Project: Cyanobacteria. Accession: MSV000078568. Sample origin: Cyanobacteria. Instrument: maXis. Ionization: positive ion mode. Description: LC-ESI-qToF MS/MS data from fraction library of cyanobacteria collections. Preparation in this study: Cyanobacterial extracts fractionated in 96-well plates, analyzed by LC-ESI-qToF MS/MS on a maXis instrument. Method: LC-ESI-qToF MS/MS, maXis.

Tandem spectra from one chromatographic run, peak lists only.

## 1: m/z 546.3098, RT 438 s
544.283   100
510.314   90
184.077   76
177.125   71
166.000   69
146.099   61
446.758   61
524.348   61
467.292   59
502.194   58
151.116   57
491.741   57
155.101   54
183.125   54
214.060   54
253.122   54
373.801   53
481.262   53

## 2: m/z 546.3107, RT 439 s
488.267   100
500.297   90
518.127   80
197.092   75
512.306   72
273.112   71
537.368   71
544.290   71
328.287   70
335.171   70
340.703   70
421.970   70
173.138   68
369.271   68
517.195   67
209.115   65
218.159   65
357.203   65

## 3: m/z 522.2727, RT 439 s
492.287   100
493.288   32
494.299   21
286.120   18
149.136   15
351.154   14
148.076   14
185.097   14
403.268   14
520.404   14
90.973   13
352.225   13
456.189   13
107.085   13
159.110   13
390.252   13
409.290   13
463.080   13

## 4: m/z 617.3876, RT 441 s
588.274   100
326.174   93
214.115   90
105.072   85
364.073   79
586.333   71
270.106   68
343.197   64
362.151   53
302.242   51
273.028   48
308.079   47
585.334   46
587.264   46
223.965   45
446.299   43
615.267   42
546.295   40

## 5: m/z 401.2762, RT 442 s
399.306   100
354.153   7
144.073   6
302.241   5
364.877   5
399.054   5
131.963   4
364.117   4
301.160   4
355.661   4
371.703   4
109.049   4
205.045   4
209.118   4
275.151   4
214.174   4
296.108   4
326.936   4

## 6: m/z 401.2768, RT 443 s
399.307   100
302.250   11
147.114   10
183.145   9
241.991   9
363.199   9
373.264   9
109.089   9
385.252   9
152.075   9
209.127   9
386.257   9
149.098   8
304.684   8
323.244   8
155.084   8
355.172   8
121.098   8

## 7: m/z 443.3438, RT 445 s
408.243   100
440.308   81
381.844   71
413.290   54
372.263   52
338.191   51
298.132   50
396.874   50
387.756   49
311.257   47
320.169   46
318.931   45
171.033   43
317.174   43
360.707   43
217.193   42
165.101   41
201.116   41

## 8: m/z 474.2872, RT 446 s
472.259   100
442.231   33
379.138   32
449.783   31
420.699   31
333.119   30
374.120   30
165.091   29
455.759   29
161.077   28
318.135   28
413.197   28
422.088   28
366.117   28
437.125   28
285.171   26
322.252   26
457.260   26

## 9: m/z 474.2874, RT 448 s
472.260   100
471.306   35
386.147   33
84.032   32
471.347   30
298.246   27
316.381   27
422.737   27

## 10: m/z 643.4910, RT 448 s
640.349   100
641.335   85
185.056   84
319.230   79
199.142   75
463.312   73
369.292   71
300.915   70
570.860   68
189.012   67
226.951   67
493.713   66
506.841   66
327.275   64
396.169   64
612.462   64
223.129   63
273.147   63

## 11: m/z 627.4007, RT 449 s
325.270   100
326.270   20
625.341   11
180.100   9
181.111   8
189.096   8
279.186   8
298.163   8
624.346   8
587.308   7
177.123   7
174.069   7
362.691   7
352.315   7
133.107   7
280.195   7
289.128   7
339.096   7

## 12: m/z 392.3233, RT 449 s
221.171   100
374.303   57
164.101   40
375.303   35
220.167   34
236.158   29
222.180   28
178.118   26
150.090   23
325.268   22
264.193   18
290.208   17
192.138   15
250.175   15
237.161   14
195.120   14
347.316   10
390.271   10

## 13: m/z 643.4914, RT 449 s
277.144   100
338.240   83
581.437   83
223.132   81
287.148   75
375.141   75
641.348   75
189.123   74
403.284   74
640.330   74
502.288   72
631.252   72
119.087   70
291.196   70
338.275   70
572.353   70
641.413   68
277.184   67

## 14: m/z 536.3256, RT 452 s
489.208   100
235.127   87
220.938   74
533.310   72
504.272   71
280.077   61
475.664   54
288.276   53
133.079   52
503.268   52
507.299   52
520.364   51
369.309   50
158.075   49
504.343   49
379.212   48
247.054   47
314.136   46

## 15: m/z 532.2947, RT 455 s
472.259   100
337.274   72
473.258   49
318.240   42
474.255   32
517.259   30
490.216   28
489.199   26
489.266   24
350.691   24
464.113   22
497.922   22
368.792   21
426.274   21
436.278   21
530.352   21
147.111   21
299.119   21

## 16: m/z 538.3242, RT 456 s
536.301   100
535.275   94
504.289   11
507.282   11
489.262   9
447.250   8
503.218   8
113.129   8
535.763   8
434.242   7
521.303   7
446.324   7
226.951   7
264.126   7
479.242   7
517.245   7
147.116   7
223.144   7

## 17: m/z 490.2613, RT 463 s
464.818   100
487.357   100
235.095   98
149.098   96
220.929   95
288.996   93
227.975   88
266.143   84
457.998   81
410.459   79
488.358   79
367.738   77
266.283   75
256.223   74
386.229   74
195.096   72
235.130   70
240.911   70

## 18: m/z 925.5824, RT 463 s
474.275   100
476.273   30
475.277   27
477.276   6

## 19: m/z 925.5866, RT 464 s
474.275   100
475.278   26
476.272   25
477.274   7

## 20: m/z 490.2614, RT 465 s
487.371   100
179.068   63
376.886   59
481.770   59
387.282   56
442.247   56
207.128   54
241.155   51
289.955   51
401.169   50
421.317   50
119.083   49
341.233   49
350.383   49
461.369   49
419.153   48
442.737   47
254.150   45

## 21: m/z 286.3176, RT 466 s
284.289   100
255.131   98
246.125   94
220.931   93
268.294   72
218.180   52
270.161   51
220.092   50
239.103   50
248.065   50
183.208   47
227.920   47
144.099   45
230.092   44
256.138   44
170.996   42
232.110   42
280.258   42

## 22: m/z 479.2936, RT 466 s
476.271   100
477.273   83
475.279   5

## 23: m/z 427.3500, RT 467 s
425.266   100
394.239   90
387.235   84
311.155   73
312.910   66
267.209   65
382.365   65
381.731   62
174.021   61
100.931   60
339.184   60
386.166   60
388.226   60
109.059   58
226.948   58
311.299   58
189.164   57
284.191   57

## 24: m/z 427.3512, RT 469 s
171.036   100
387.240   96
425.264   54
285.206   51
330.755   48
151.829   45
255.084   44
169.040   41
266.809   36
267.182   36
271.160   36
346.011   35
256.255   34
314.129   34
131.007   34
279.187   34
313.727   34
158.957   33

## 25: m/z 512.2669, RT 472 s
494.450   100
242.927   91
471.194   87
226.978   79
509.323   76
389.206   67
189.129   64
178.152   63
258.285   63
153.085   62
481.702   62
393.040   61
484.323   61
313.173   60
503.274   60
509.276   60
364.280   59
190.838   57

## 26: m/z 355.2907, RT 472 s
353.261   100
130.061   71
220.929   71
207.113   66
183.044   60
263.247   57
226.954   56
197.131   55
325.206   53
159.085   51
331.307   50
260.137   49
317.205   47
295.279   46
144.156   44
285.100   44
339.326   44
331.896   40

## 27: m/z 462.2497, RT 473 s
460.215   100
460.319   80
458.402   78
460.261   78
349.147   76
336.170   69
255.182   66
325.986   66
335.160   66
263.125   65
153.085   61
261.214   60
442.179   59
447.250   59
344.206   58
153.102   57
165.022   57
144.106   55

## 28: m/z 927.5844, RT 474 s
474.273   100
476.269   50
475.273   28
477.275   12
493.296   4
478.210   4
262.102   3
171.802   3
462.237   3
167.112   3
474.656   3
588.277   3

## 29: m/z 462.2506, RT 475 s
460.266   100
327.231   76
397.350   75
267.144   72
293.118   72
309.669   67
339.063   67
400.033   67
219.093   65
295.161   65
415.240   65
244.082   64
280.335   64
460.217   64
206.982   63
285.037   63
333.944   63
338.356   61

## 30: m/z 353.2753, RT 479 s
351.261   100
313.291   38
201.161   37
331.298   37
335.294   34
320.084   33
350.761   32
351.763   32
333.279   30
216.074   29
336.141   29
228.110   29
346.200   29
253.785   28
299.677   28
287.945   28
231.138   27
261.237   27
